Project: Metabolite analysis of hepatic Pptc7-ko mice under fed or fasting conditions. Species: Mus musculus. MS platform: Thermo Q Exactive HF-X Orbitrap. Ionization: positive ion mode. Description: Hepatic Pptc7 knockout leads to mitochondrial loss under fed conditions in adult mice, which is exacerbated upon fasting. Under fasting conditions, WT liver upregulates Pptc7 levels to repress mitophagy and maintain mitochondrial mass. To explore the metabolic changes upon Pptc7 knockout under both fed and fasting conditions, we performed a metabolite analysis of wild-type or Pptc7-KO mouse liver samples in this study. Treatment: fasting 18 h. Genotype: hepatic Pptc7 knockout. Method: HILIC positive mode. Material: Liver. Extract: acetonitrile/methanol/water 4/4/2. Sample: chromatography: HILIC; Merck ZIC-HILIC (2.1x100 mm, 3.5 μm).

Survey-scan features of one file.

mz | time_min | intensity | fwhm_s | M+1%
226.0373 | 10.89 | 3.1e5 | 5 | -
189.1231 | 10.90 | 4.8e5 | 5 | -
304.1612 | 10.90 | 4.7e5 | 5 | -
130.0861 | 10.90 | 4.4e5 | 10 | -
241.1179 | 10.90 | 3.3e5 | 5 | -
272.0793 | 10.91 | 1.4e6 | 5 | 8
260.1600 | 10.91 | 7.2e5 | 5 | -
117.0660 | 10.92 | 3.6e6 | 8 | 6
154.1336 | 10.92 | 7.6e5 | 4 | -
291.1545 | 10.92 | 5.5e5 | 6 | -
172.0714 | 10.92 | 4.6e5 | 4 | -
99.0556 | 10.92 | 4.0e5 | 9 | -
256.0923 | 10.92 | 3.4e5 | 5 | -
212.0948 | 10.93 | 3.5e6 | 6 | 12
234.0870 | 10.93 | 2.8e6 | 5 | 12
332.5611 | 10.93 | 1.2e6 | 3 | 32
90.0554 | 10.93 | 1.1e6 | 4 | -
542.0677 | 10.93 | 8.9e5 | 3 | 17
374.1286 | 10.93 | 5.7e5 | 3 | -
305.1271 | 10.93 | 4.5e5 | 5 | -
379.1526 | 10.93 | 4.0e5 | 4 | -
88.0398 | 10.94 | 3.6e6 | 4 | 5
124.0869 | 10.94 | 3.1e6 | 13 | 7
148.0794 | 10.94 | 1.9e6 | 5 | 14
134.0810 | 10.94 | 1.3e6 | 3 | -
132.0655 | 10.94 | 9.4e5 | 10 | -
284.1254 | 10.94 | 9.3e5 | 5 | 13
120.0656 | 10.94 | 9.1e5 | 6 | -
138.0579 | 10.94 | 7.8e5 | 12 | -
564.0497 | 10.94 | 5.9e5 | 3 | -
248.1124 | 10.94 | 5.9e5 | 3 | -
168.0765 | 10.94 | 4.8e5 | 10 | -
230.2475 | 10.94 | 4.4e5 | 15 | 17
276.1186 | 10.94 | 4.3e5 | 5 | -
257.0891 | 10.94 | 4.2e5 | 4 | -
171.0893 | 10.94 | 3.8e5 | 6 | -
524.0573 | 10.94 | 3.3e5 | 5 | -
702.0711 | 10.94 | 2.8e5 | 2 | -
88.0761 | 10.94 | 2.6e6 | 8 | -
298.0963 | 10.94 | 1.3e6 | 5 | 12
76.0762 | 10.94 | 8.9e5 | 5 | -
109.0762 | 10.94 | 2.8e5 | 15 | -
160.1077 | 10.95 | 8.5e5 | 3 | -
110.0714 | 10.95 | 8.2e5 | 2 | -
260.0527 | 10.95 | 4.2e5 | 5 | -
637.1346 | 10.95 | 3.4e5 | 6 | -
130.0862 | 10.96 | 1.3e6 | 6 | -
134.0810 | 10.96 | 1.3e6 | 6 | -
347.1557 | 10.96 | 6.0e5 | 4 | -
145.0607 | 10.96 | 4.0e5 | 4 | -
234.1332 | 10.97 | 3.2e6 | 6 | 11
148.0965 | 10.97 | 1.5e6 | 9 | 11
288.2528 | 10.97 | 6.1e5 | 13 | 24
347.6464 | 10.97 | 5.2e5 | 6 | -
386.0259 | 10.97 | 4.9e5 | 5 | -
351.0590 | 10.97 | 4.1e5 | 3 | -
228.1226 | 10.97 | 4.0e5 | 6 | -
559.1573 | 10.98 | 1.0e6 | 5 | 27
349.6655 | 10.98 | 6.1e5 | 3 | -
346.4862 | 10.98 | 5.8e5 | 3 | -
97.0287 | 10.98 | 3.0e5 | 5 | -
247.0934 | 10.99 | 3.0e6 | 5 | -
717.1145 | 10.99 | 1.5e6 | 5 | 31
335.0728 | 10.99 | 7.0e5 | 5 | -
111.0554 | 10.99 | 6.3e5 | 4 | -
755.0984 | 10.99 | 2.8e5 | 4 | -
203.1023 | 11.00 | 2.6e6 | 5 | -
84.0448 | 11.00 | 2.3e6 | 4 | -
348.4899 | 11.00 | 8.9e5 | 5 | -
258.1090 | 11.00 | 6.3e5 | 6 | -
323.1439 | 11.00 | 5.8e5 | 5 | -
338.1550 | 11.00 | 5.3e5 | 7 | 16
689.0642 | 11.00 | 3.4e5 | 6 | -
351.0955 | 11.00 | 3.1e5 | 4 | -
261.1441 | 11.00 | 2.9e5 | 8 | -
243.1447 | 11.01 | 3.7e6 | 4 | 13
157.0606 | 11.01 | 2.5e6 | 8 | 7
266.0878 | 11.01 | 1.8e6 | 6 | 12
289.1501 | 11.01 | 1.1e6 | 3 | -
401.2136 | 11.01 | 1.0e6 | 10 | -
231.0683 | 11.01 | 6.3e5 | 4 | -
504.0241 | 11.01 | 5.7e5 | 7 | 24
245.1241 | 11.01 | 5.7e5 | 3 | -
190.1070 | 11.01 | 4.0e5 | 7 | -
213.1230 | 11.01 | 4.0e5 | 13 | -
305.1447 | 11.01 | 4.0e5 | 3 | -
288.1431 | 11.01 | 3.6e5 | 7 | -
204.0977 | 11.01 | 3.4e5 | 4 | -
220.1175 | 11.01 | 3.2e5 | 3 | -
305.1702 | 11.01 | 3.1e5 | 5 | -
164.0915 | 11.02 | 2.5e6 | 4 | 6
262.1281 | 11.02 | 9.0e5 | 5 | 14
105.1106 | 11.02 | 7.0e5 | 8 | -
219.1336 | 11.02 | 5.1e5 | 5 | -
81.0452 | 11.02 | 3.9e5 | 34 | -
146.0810 | 11.02 | 3.6e5 | 6 | -
375.0934 | 11.02 | 3.6e5 | 3 | -
651.0870 | 11.02 | 3.0e5 | 4 | -
88.0761 | 11.03 | 3.6e6 | 5 | 5
131.0814 | 11.03 | 2.6e6 | 5 | -
100.0872 | 11.03 | 2.6e6 | 13 | -
106.0865 | 11.03 | 2.5e6 | 10 | 5
101.0712 | 11.03 | 7.4e5 | 7 | -
157.0741 | 11.03 | 6.6e5 | 6 | -
150.0581 | 11.03 | 5.8e5 | 3 | -
133.0316 | 11.03 | 5.7e5 | 3 | -
104.9925 | 11.03 | 4.9e5 | 5 | -
189.1230 | 11.03 | 4.9e5 | 4 | -
95.0607 | 11.03 | 4.1e5 | 17 | -
137.0587 | 11.03 | 4.0e5 | 6 | -
120.0808 | 11.03 | 3.8e5 | 5 | -
111.0555 | 11.04 | 2.3e6 | 3 | -
347.1800 | 11.04 | 1.4e6 | 4 | -
263.1596 | 11.04 | 6.5e5 | 4 | -
266.1229 | 11.04 | 6.2e5 | 4 | -
108.0558 | 11.04 | 5.4e5 | 4 | -
144.9820 | 11.04 | 4.1e5 | 4 | -
69.0453 | 11.04 | 4.1e5 | 4 | -
76.0762 | 11.05 | 2.1e6 | 3 | -
306.1290 | 11.05 | 1.3e6 | 9 | -
186.0870 | 11.05 | 8.3e5 | 3 | -
345.1050 | 11.05 | 7.5e5 | 5 | -
332.1447 | 11.05 | 5.7e5 | 3 | -
394.1272 | 11.05 | 5.6e5 | 3 | -
233.1491 | 11.05 | 4.7e5 | 4 | -
422.1219 | 11.06 | 1.1e6 | 3 | 17
347.1554 | 11.06 | 6.7e5 | 3 | -
346.0403 | 11.06 | 3.4e5 | 3 | -
155.0812 | 11.06 | 2.9e5 | 5 | -
324.0585 | 11.07 | 3.5e6 | 4 | 11
631.1486 | 11.07 | 2.7e6 | 3 | 23
112.0507 | 11.07 | 1.7e6 | 3 | -
346.1853 | 11.07 | 1.4e6 | 17 | -
824.5201 | 11.07 | 1.3e6 | 5 | 56
324.1281 | 11.07 | 1.0e6 | 5 | -
653.1307 | 11.07 | 6.4e5 | 3 | -
306.1180 | 11.07 | 3.1e5 | 5 | -
161.9410 | 11.08 | 2.8e6 | 2 | -
162.2092 | 11.08 | 2.4e6 | 2 | -
332.2062 | 11.08 | 1.4e6 | 5 | -
240.0528 | 11.08 | 7.7e5 | 6 | -
538.0828 | 11.08 | 5.8e5 | 3 | -
367.0650 | 11.08 | 5.6e5 | 10 | -
165.0836 | 11.08 | 4.9e5 | 6 | -
412.1628 | 11.08 | 1.2e6 | 6 | -
161.0282 | 11.08 | 3.0e5 | 4 | -
184.0579 | 11.09 | 1.7e6 | 6 | -
133.0970 | 11.09 | 1.3e6 | 6 | -
376.1956 | 11.09 | 7.2e5 | 8 | -
141.0656 | 11.09 | 4.4e5 | 8 | -
177.0998 | 11.10 | 2.6e6 | 5 | -
200.1027 | 11.10 | 2.0e6 | 5 | -
351.1978 | 11.10 | 1.1e6 | 4 | -
160.0735 | 11.10 | 1.0e6 | 4 | -
158.0921 | 11.10 | 6.2e5 | 5 | -
130.0974 | 11.10 | 4.6e5 | 5 | -
347.1890 | 11.10 | 3.6e5 | 5 | -
70.0657 | 11.11 | 3.7e6 | 5 | -
163.0728 | 11.11 | 3.4e6 | 6 | -
115.0867 | 11.11 | 1.7e6 | 5 | -
114.0551 | 11.11 | 1.1e6 | 6 | -
882.1517 | 11.11 | 8.3e5 | 3 | -
361.0906 | 11.11 | 5.9e5 | 5 | -
145.0623 | 11.11 | 5.3e5 | 5 | -
216.0628 | 11.11 | 3.8e5 | 4 | -
214.0584 | 11.12 | 2.5e6 | 4 | -
145.0494 | 11.12 | 1.1e6 | 5 | -
162.5822 | 11.12 | 1.0e6 | 4 | -
161.5715 | 11.12 | 9.7e5 | 3 | -
72.0449 | 11.12 | 9.5e5 | 4 | -
373.1798 | 11.12 | 4.2e5 | 2 | -
220.0664 | 11.12 | 3.2e5 | 2 | -
206.0396 | 11.13 | 6.7e5 | 3 | -
559.0936 | 11.13 | 3.4e5 | 3 | -
205.0816 | 11.14 | 3.2e6 | 4 | 11
303.1543 | 11.14 | 8.9e5 | 5 | -
276.1187 | 11.14 | 4.6e5 | 4 | -
382.1516 | 11.14 | 4.5e5 | 5 | -
241.0491 | 11.14 | 4.3e5 | 7 | -
752.4991 | 11.14 | 3.9e5 | 6 | -
176.2534 | 11.14 | 3.3e5 | 2 | -
76.0762 | 11.15 | 2.7e6 | 9 | -
347.0242 | 11.15 | 1.7e6 | 4 | -
250.1103 | 11.15 | 1.5e6 | 4 | -
444.0308 | 11.15 | 1.2e6 | 4 | -
810.1463 | 11.15 | 1.1e6 | 3 | 29
590.0887 | 11.15 | 7.6e5 | 3 | -
191.0659 | 11.15 | 7.2e5 | 5 | -
369.0064 | 11.15 | 4.8e5 | 3 | -
148.0966 | 11.15 | 3.0e5 | 4 | -
213.1230 | 11.15 | 2.9e5 | 3 | -
230.2474 | 11.15 | 2.9e5 | 4 | -
248.1489 | 11.15 | 2.8e5 | 4 | -
173.0919 | 11.16 | 2.6e6 | 3 | -
671.0601 | 11.16 | 1.7e6 | 3 | 26
111.0555 | 11.16 | 7.3e5 | 5 | -
116.1071 | 11.16 | 6.5e5 | 6 | -
274.2734 | 11.16 | 5.5e5 | 5 | -
84.0448 | 11.16 | 4.3e5 | 6 | -
721.5050 | 11.16 | 3.5e5 | 4 | -
97.0287 | 11.18 | 3.3e6 | 5 | 6
160.0966 | 11.18 | 8.6e5 | 5 | -
307.1315 | 11.18 | 4.8e5 | 4 | -
198.0889 | 11.18 | 3.5e5 | 3 | -
213.0155 | 11.18 | 3.4e5 | 3 | -
304.1386 | 11.19 | 3.1e6 | 4 | 15
780.5312 | 11.19 | 1.7e6 | 4 | 57
82.0656 | 11.19 | 1.6e6 | 4 | -
119.0834 | 11.19 | 1.1e6 | 4 | -
134.0810 | 11.19 | 9.6e5 | 4 | -
244.0940 | 11.19 | 8.6e5 | 4 | -
69.0340 | 11.19 | 4.0e5 | 3 | -
128.0705 | 11.20 | 1.6e6 | 4 | -
729.0439 | 11.20 | 1.3e6 | 3 | 24
905.0761 | 11.20 | 9.2e5 | 3 | 26
80.0500 | 11.20 | 6.0e5 | 4 | -
927.0569 | 11.20 | 5.8e5 | 2 | -
144.9819 | 11.20 | 3.4e5 | 5 | -
262.1281 | 11.20 | 3.0e5 | 4 | -
176.1279 | 11.21 | 1.2e6 | 5 | -
333.1731 | 11.21 | 1.1e6 | 4 | -
742.1089 | 11.21 | 9.1e5 | 4 | 34
140.0678 | 11.21 | 5.1e5 | 2 | -
133.0607 | 11.21 | 4.9e5 | 8 | -
603.0226 | 11.22 | 3.4e6 | 4 | 20
422.0352 | 11.22 | 3.1e6 | 4 | 10
581.0408 | 11.22 | 1.5e6 | 4 | 21
809.0095 | 11.22 | 5.4e5 | 2 | -
129.1021 | 11.22 | 4.6e5 | 9 | -
618.9934 | 11.22 | 3.8e5 | 3 | -
625.0040 | 11.22 | 3.1e5 | 2 | -
240.0893 | 11.22 | 5.9e5 | 8 | -
752.0715 | 11.22 | 5.7e5 | 4 | -
76.0398 | 11.24 | 6.6e5 | 17 | -
506.0128 | 11.24 | 3.6e5 | 5 | -
103.0392 | 11.25 | 2.2e6 | 7 | -
102.0916 | 11.25 | 2.0e6 | 7 | -
465.9917 | 11.25 | 4.2e5 | 6 | -
206.0771 | 11.25 | 3.0e5 | 2 | -
877.0453 | 11.26 | 1.1e6 | 4 | -
491.0318 | 11.26 | 7.4e5 | 3 | -
85.0288 | 11.26 | 5.7e5 | 10 | -
507.0097 | 11.26 | 5.4e5 | 4 | -
471.9998 | 11.26 | 4.1e5 | 4 | -
175.1074 | 11.27 | 2.1e6 | 6 | -
184.0941 | 11.27 | 1.9e6 | 5 | -
703.1349 | 11.27 | 2.9e5 | 6 | -
90.0553 | 11.28 | 1.3e6 | 3 | -
798.0629 | 11.28 | 3.7e5 | 2 | -
654.0596 | 11.29 | 2.4e6 | 3 | 20
776.0818 | 11.29 | 1.5e6 | 3 | 26
162.6187 | 11.30 | 2.2e6 | 2 | -
161.6079 | 11.30 | 2.2e6 | 2 | -
161.9813 | 11.30 | 1.4e6 | 6 | -
371.0354 | 11.30 | 9.2e5 | 4 | -
622.0312 | 11.30 | 7.5e5 | 4 | -
262.1027 | 11.30 | 5.9e5 | 6 | -
161.0644 | 11.30 | 5.6e5 | 7 | -
163.1698 | 11.30 | 4.2e5 | 7 | -
244.1288 | 11.30 | 3.6e5 | 9 | -
180.0864 | 11.30 | 3.4e5 | 4 | -
192.0497 | 11.31 | 2.9e6 | 4 | -
521.0669 | 11.31 | 8.1e5 | 3 | -
276.1435 | 11.31 | 7.0e5 | 4 | -
600.0488 | 11.31 | 4.2e5 | 4 | -
98.9845 | 11.32 | 3.7e6 | 4 | -
345.0338 | 11.32 | 2.5e6 | 2 | -
195.0026 | 11.32 | 2.0e6 | 4 | -
190.0472 | 11.32 | 5.7e5 | 3 | -
250.9977 | 11.32 | 5.3e5 | 3 | -
367.0156 | 11.32 | 4.7e5 | 3 | -
388.9974 | 11.32 | 4.5e5 | 3 | -
216.9844 | 11.32 | 4.0e5 | 4 | -
214.0470 | 11.32 | 3.4e5 | 2 | -
746.0971 | 11.33 | 3.0e6 | 4 | 26
161.6089 | 11.33 | 1.3e6 | 2 | -
114.0915 | 11.33 | 1.2e6 | 7 | -
270.1094 | 11.33 | 4.9e5 | 4 | -
212.0948 | 11.33 | 4.5e5 | 7 | -
768.0794 | 11.33 | 3.4e5 | 4 | -
208.0636 | 11.33 | 3.2e5 | 2 | -
171.0762 | 11.33 | 3.1e5 | 4 | -
218.1383 | 11.33 | 3.1e5 | 22 | -
247.0934 | 11.34 | 1.9e6 | 4 | -
130.0497 | 11.34 | 1.8e6 | 5 | 6
348.1647 | 11.34 | 1.5e6 | 3 | 16
157.0605 | 11.34 | 3.9e5 | 3 | -
234.0870 | 11.34 | 3.1e5 | 2 | -
304.1359 | 11.34 | 3.1e5 | 2 | -
708.5103 | 11.34 | 3.0e5 | 5 | -
123.0553 | 11.35 | 3.2e6 | 11 | -
160.0967 | 11.35 | 2.4e6 | 4 | -
348.2009 | 11.35 | 2.4e6 | 3 | 22
282.1000 | 11.35 | 1.7e6 | 3 | -
444.0309 | 11.35 | 1.6e6 | 4 | 12
90.0554 | 11.35 | 1.3e6 | 11 | -
128.0705 | 11.35 | 1.0e6 | 3 | -
302.0627 | 11.35 | 7.4e5 | 7 | -
69.0341 | 11.35 | 6.2e5 | 2 | -
186.0870 | 11.35 | 5.8e5 | 3 | -
643.0911 | 11.35 | 5.2e5 | 4 | -
266.1050 | 11.35 | 4.5e5 | 5 | -
178.1072 | 11.35 | 3.1e5 | 4 | -
318.1529 | 11.35 | 2.9e5 | 3 | -
238.0446 | 11.36 | 2.5e6 | 4 | -
606.0836 | 11.36 | 2.5e6 | 3 | 19
152.0703 | 11.36 | 2.3e6 | 4 | 11
198.0523 | 11.36 | 1.5e6 | 5 | -
364.1960 | 11.36 | 1.4e6 | 4 | 19
148.0966 | 11.36 | 1.1e6 | 5 | -
252.1072 | 11.36 | 7.5e5 | 4 | -
239.0308 | 11.36 | 5.5e5 | 4 | -
234.0966 | 11.36 | 2.8e5 | 3 | -
74.0970 | 11.37 | 1.1e6 | 20 | -
405.0088 | 11.37 | 9.5e5 | 6 | -
172.0712 | 11.37 | 4.3e5 | 3 | -
431.1182 | 11.37 | 4.1e5 | 2 | -
628.0649 | 11.37 | 3.5e5 | 3 | -
236.0947 | 11.37 | 2.8e5 | 4 | -
289.8356 | 11.38 | 2.3e6 | 7 | -
422.0353 | 11.38 | 6.6e5 | 5 | -
276.1553 | 11.38 | 6.3e5 | 5 | -
318.1901 | 11.38 | 6.3e5 | 8 | -
290.4790 | 11.39 | 2.7e6 | 4 | 14
284.0527 | 11.39 | 1.0e6 | 7 | -
289.8456 | 11.39 | 8.8e5 | 4 | -
274.2736 | 11.39 | 6.9e5 | 36 | -
287.6549 | 11.39 | 3.9e5 | 6 | -
292.6965 | 11.39 | 3.5e5 | 3 | -
231.0860 | 11.40 | 9.4e5 | 7 | -
306.0756 | 11.40 | 4.6e5 | 5 | -
258.1095 | 11.41 | 1.4e6 | 9 | -
655.1686 | 11.41 | 7.6e5 | 3 | -
680.4785 | 11.41 | 3.8e5 | 27 | 50
291.3735 | 11.42 | 2.1e6 | 5 | -
368.1362 | 11.42 | 2.0e6 | 7 | 16
288.9531 | 11.42 | 2.0e6 | 5 | -
312.1407 | 11.42 | 1.7e6 | 4 | 16
253.0678 | 11.42 | 7.8e5 | 4 | -
118.1227 | 11.42 | 7.2e5 | 24 | -
111.0441 | 11.42 | 6.0e5 | 7 | -
272.0172 | 11.42 | 3.9e5 | 16 | -
289.8999 | 11.42 | 3.8e5 | 7 | -
85.0288 | 11.43 | 9.3e5 | 8 | -
213.0756 | 11.43 | 5.8e5 | 7 | -
293.1663 | 11.44 | 1.8e6 | 7 | 14
664.1703 | 11.44 | 3.0e5 | 3 | -
101.0600 | 11.44 | 2.9e5 | 7 | -
205.0526 | 11.45 | 7.9e5 | 5 | -
140.0016 | 11.45 | 5.9e5 | 10 | -
305.3024 | 11.45 | 2.8e5 | 8 | -
165.0507 | 11.46 | 2.0e6 | 9 | 13
428.1755 | 11.46 | 4.6e5 | 4 | -
206.0771 | 11.46 | 4.1e5 | 10 | -
145.0493 | 11.46 | 4.0e5 | 6 | -
529.9859 | 11.47 | 1.5e6 | 5 | -
249.0712 | 11.47 | 1.4e6 | 5 | -
304.1381 | 11.47 | 1.2e6 | 3 | -
570.9982 | 11.47 | 1.1e6 | 4 | 17
222.0546 | 11.47 | 9.3e5 | 15 | -
76.0762 | 11.47 | 5.4e5 | 9 | -
263.0870 | 11.47 | 4.7e5 | 7 | -
316.1752 | 11.47 | 3.1e5 | 5 | -
199.9987 | 11.47 | 2.9e5 | 9 | -
176.1027 | 11.49 | 1.5e6 | 5 | 6
219.0972 | 11.49 | 5.5e5 | 4 | -
134.0810 | 11.49 | 3.9e5 | 4 | -
95.0608 | 11.49 | 3.5e5 | 7 | -
893.1263 | 11.49 | 3.3e5 | 3 | -
954.0610 | 11.49 | 2.9e5 | 4 | -
125.0709 | 11.49 | 2.8e5 | 25 | -
88.0761 | 11.50 | 3.4e6 | 9 | 5
132.0767 | 11.50 | 3.0e6 | 5 | -
112.0507 | 11.50 | 2.1e6 | 4 | -
346.0404 | 11.50 | 1.1e6 | 5 | -
104.0709 | 11.50 | 1.1e6 | 9 | -
120.0476 | 11.50 | 6.6e5 | 5 | -
160.0966 | 11.50 | 5.9e5 | 7 | -
157.0741 | 11.50 | 5.7e5 | 5 | -
469.0495 | 11.50 | 5.6e5 | 4 | -
157.0606 | 11.50 | 5.4e5 | 5 | -
238.0740 | 11.50 | 5.3e5 | 4 | -
227.1135 | 11.50 | 5.1e5 | 4 | -
188.0915 | 11.50 | 4.2e5 | 3 | -
366.1575 | 11.50 | 3.4e5 | 3 | -
132.0655 | 11.51 | 3.4e6 | 4 | 6
106.0865 | 11.51 | 1.9e6 | 9 | -
90.0554 | 11.51 | 1.2e6 | 8 | -
114.0551 | 11.51 | 1.1e6 | 4 | 6
111.0555 | 11.51 | 9.6e5 | 10 | 7
160.1330 | 11.51 | 6.9e5 | 8 | -
86.0605 | 11.51 | 5.1e5 | 5 | -
220.0634 | 11.51 | 4.8e5 | 4 | -
108.0558 | 11.51 | 4.6e5 | 8 | -
302.1592 | 11.51 | 4.3e5 | 5 | -
460.2685 | 11.51 | 2.8e5 | 8 | -
348.1646 | 11.52 | 8.6e5 | 4 | 18
721.5056 | 11.52 | 8.3e5 | 8 | 43
101.0713 | 11.52 | 6.6e5 | 10 | -
116.1071 | 11.52 | 4.7e5 | 13 | -
